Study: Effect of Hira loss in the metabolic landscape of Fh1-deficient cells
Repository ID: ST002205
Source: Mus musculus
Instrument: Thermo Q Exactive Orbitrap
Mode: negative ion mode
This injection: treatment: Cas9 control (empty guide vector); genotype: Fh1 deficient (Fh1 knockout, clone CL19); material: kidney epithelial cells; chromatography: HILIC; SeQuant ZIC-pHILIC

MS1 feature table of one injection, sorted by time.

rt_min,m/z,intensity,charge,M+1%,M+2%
9.20,168.059,9.6e4,-,-,-
9.20,288.050,8.9e4,-,-,-
9.20,253.218,8.0e4,-,-,-
9.20,190.016,7.2e4,-,-,-
9.21,292.073,3.5e5,-,-,-
9.21,192.989,3.2e5,-,-,-
9.21,162.078,2.9e5,-,-,-
9.21,644.270,1.7e5,-,-,-
9.21,180.840,1.3e5,-,-,-
9.21,114.056,1.3e5,-,-,-
9.21,185.093,8.5e4,-,-,-
9.21,557.189,8.3e4,-,-,-
9.23,423.158,8.4e5,1,17,-
9.23,334.126,7.2e5,1,14,-
9.23,300.086,3.7e5,-,-,-
9.23,411.166,2.3e5,-,-,-
9.23,258.039,2.2e5,-,-,-
9.23,442.126,2.2e5,-,-,-
9.23,110.072,1.9e5,-,-,-
9.23,354.073,1.9e5,-,-,-
9.23,832.304,1.6e5,1,41,-
9.23,170.102,1.5e5,-,-,-
9.23,188.093,1.3e5,-,-,-
9.23,154.069,1.2e5,-,-,-
9.23,174.077,1.1e5,-,-,-
9.23,340.079,9.5e4,-,-,-
9.23,283.107,8.9e4,-,-,-
9.23,294.070,8.7e4,-,-,-
9.23,359.074,8.5e4,-,-,-
9.23,254.989,8.1e4,-,-,-
9.23,155.083,7.3e4,-,-,-
9.25,360.070,3.1e5,-,-,-
9.25,155.060,2.3e5,-,-,-
9.25,294.180,9.8e4,-,-,-
9.25,94.038,9.1e4,-,-,-
9.25,126.056,8.4e4,-,-,-
9.25,137.025,7.1e4,-,-,-
9.27,137.036,2.0e5,-,-,-
9.27,173.082,8.6e4,-,-,-
9.27,207.004,8.3e4,-,-,-
9.27,158.046,8.0e4,-,-,-
9.29,176.057,1.1e5,-,-,-
9.29,131.046,1.0e5,-,-,-
9.29,348.088,7.3e4,-,-,-
9.31,309.132,3.1e5,-,-,-
9.31,336.142,8.2e4,-,-,-
9.33,154.037,3.0e5,-,-,-
9.33,167.054,8.8e4,-,-,-
9.35,288.077,4.7e5,-,-,-
9.35,365.116,2.5e5,-,-,-
9.35,444.200,1.6e5,-,-,-
9.35,347.104,7.8e4,-,-,-
9.35,128.072,7.0e4,-,-,-
9.39,133.087,1.1e5,-,-,-
9.39,166.062,1.0e5,-,-,-
9.39,126.905,8.6e4,-,-,-
9.39,187.098,7.2e4,-,-,-
9.41,290.092,3.7e5,-,-,-
9.41,297.973,2.3e5,-,-,-
9.41,285.065,1.5e5,-,-,-
9.41,86.025,1.4e5,-,-,-
9.41,461.161,8.7e4,-,-,-
9.41,270.739,7.6e4,-,-,-
9.41,361.952,7.2e4,-,-,-
9.43,239.015,2.9e5,-,-,-
9.43,420.119,1.9e5,-,-,-
9.43,400.130,8.3e4,-,-,-
9.43,139.023,7.5e4,-,-,-
9.45,288.121,4.9e5,1,14,-
9.45,283.975,3.8e5,-,-,-
9.45,282.977,3.1e5,1,22,-
9.45,266.741,1.9e5,-,-,-
9.45,365.151,1.6e5,-,-,-
9.45,450.103,1.3e5,-,-,-
9.45,155.002,9.7e4,-,-,-
9.45,137.987,8.7e4,-,-,-
9.45,155.072,8.1e4,-,-,-
9.47,359.956,5.2e5,1,20,-
9.47,297.057,1.6e5,-,-,-
9.47,530.190,1.2e5,-,-,-
9.47,180.813,7.5e4,-,-,-
9.47,321.097,7.4e4,-,-,-
9.49,80.917,2.8e5,-,-,-
9.49,164.036,2.5e5,-,-,-
9.49,116.929,1.9e5,-,-,-
9.49,341.945,9.8e4,-,-,-
9.49,221.150,8.2e4,-,-,-
9.49,258.983,7.1e4,-,-,-
9.50,232.925,2.9e5,-,-,-
9.50,178.844,7.1e4,-,-,-
9.52,254.883,2.5e5,-,-,-
9.52,313.932,1.2e5,-,-,-
9.52,411.091,1.1e5,-,-,-
9.52,166.047,9.7e4,-,-,-
9.52,375.951,8.9e4,-,-,-
9.52,93.009,8.5e4,-,-,-
9.54,328.028,8.4e5,1,11,-
9.54,231.099,8.1e5,1,10,-
9.54,292.017,5.4e5,-,-,-
9.54,194.906,4.1e5,-,-,-
9.54,377.143,2.1e5,-,-,-
9.54,173.958,2.0e5,-,-,-
9.54,206.047,1.6e5,-,-,-
9.54,343.064,1.6e5,-,-,-
9.54,302.001,1.1e5,-,-,-
9.54,412.075,8.2e4,-,-,-
9.54,176.044,8.1e4,-,-,-
9.56,235.954,3.5e5,-,-,-
9.56,154.948,3.2e5,-,-,-
9.56,208.935,2.6e5,-,-,-
9.56,252.885,2.5e5,-,-,-
9.56,268.740,1.7e5,-,-,-
9.56,178.816,1.4e5,-,-,-
9.56,174.955,1.3e5,-,-,-
9.56,210.932,1.3e5,-,-,-
9.56,312.973,1.2e5,-,-,-
9.56,406.006,1.1e5,-,-,-
9.56,167.852,1.1e5,-,-,-
9.56,166.062,9.0e4,-,-,-
9.56,140.920,8.4e4,-,-,-
9.56,141.056,8.2e4,-,-,-
9.56,264.743,7.8e4,-,-,-
9.56,250.037,7.5e4,-,-,-
9.56,189.132,7.0e4,-,-,-
9.58,78.919,2.5e5,-,-,-
9.58,142.917,9.3e4,-,-,-
9.58,219.165,8.7e4,-,-,-
9.58,140.011,8.2e4,-,-,-
9.58,363.024,7.1e4,-,-,-
9.60,334.106,1.5e5,-,-,-
9.60,167.054,1.1e5,-,-,-
9.62,322.114,1.3e5,-,-,-
9.62,176.817,1.2e5,-,-,-
9.62,164.083,6.9e4,-,-,-
9.64,327.142,3.2e5,-,-,-
9.64,300.132,2.3e5,-,-,-
9.64,321.032,8.6e4,-,-,-
9.66,385.147,3.7e5,-,-,-
9.66,125.900,2.5e5,-,-,-
9.66,229.083,9.6e4,-,-,-
9.66,149.046,7.6e4,-,-,-
9.68,265.021,2.6e5,-,-,-
9.68,145.014,2.3e5,-,-,-
9.68,331.073,2.1e5,-,-,-
9.68,525.205,1.3e5,-,-,-
9.68,476.110,1.3e5,-,-,-
9.68,103.004,8.0e4,-,-,-
9.70,692.254,1.3e5,-,-,-
9.70,735.290,1.2e5,-,-,-
9.70,311.169,1.1e5,-,-,-
9.72,243.039,4.4e5,-,-,-
9.72,481.165,4.1e5,1,14,-
9.72,145.043,3.8e5,-,-,-
9.72,607.228,1.2e5,-,-,-
9.74,107.025,7.1e5,-,-,-
9.74,567.239,3.1e5,-,-,-
9.76,109.041,7.5e5,-,-,-
9.76,97.041,2.5e5,-,-,-
9.77,123.902,9.1e5,-,-,-
9.77,84.045,1.2e5,-,-,-
9.79,524.202,5.1e5,-,-,-
9.79,101.072,4.5e5,-,-,-
9.79,98.025,4.0e5,-,-,-
9.79,125.901,3.4e5,-,-,-
9.79,145.073,3.1e5,-,-,-
9.79,329.088,2.9e5,-,-,-
9.79,308.058,2.5e5,-,-,-
9.79,194.046,1.8e5,-,-,-
9.79,82.030,1.7e5,-,-,-
9.79,128.049,1.4e5,-,-,-
9.79,106.017,7.1e4,-,-,-
9.81,177.092,1.3e5,-,-,-
9.83,168.050,5.2e5,-,-,-
9.83,188.068,3.9e5,-,-,-
9.83,125.097,1.5e5,-,-,-
9.85,86.025,1.3e5,-,-,-
9.85,167.054,1.1e5,-,-,-
9.85,214.049,1.0e5,-,-,-
9.85,229.045,8.8e4,-,-,-
9.87,115.921,1.3e5,-,-,-
9.87,321.032,1.0e5,-,-,-
9.87,384.116,8.8e4,-,-,-
9.87,141.067,7.1e4,-,-,-
9.89,113.036,5.9e5,-,-,-
9.89,277.116,1.7e5,-,-,-
9.89,95.025,1.4e5,-,-,-
9.89,378.995,1.4e5,-,-,-
9.89,318.077,1.1e5,-,-,-
9.89,79.956,8.5e4,-,-,-
9.89,188.104,8.1e4,-,-,-
9.89,232.102,7.1e4,-,-,-
9.91,473.164,1.4e5,-,-,-
9.91,496.180,7.1e4,-,-,-
9.91,171.848,6.9e4,-,-,-
9.93,404.106,3.1e5,-,-,-
9.93,114.020,3.0e5,-,-,-
9.93,299.098,1.7e5,-,-,-
9.93,111.020,1.6e5,-,-,-
9.93,423.034,8.2e4,-,-,-
9.93,481.125,7.2e4,-,-,-
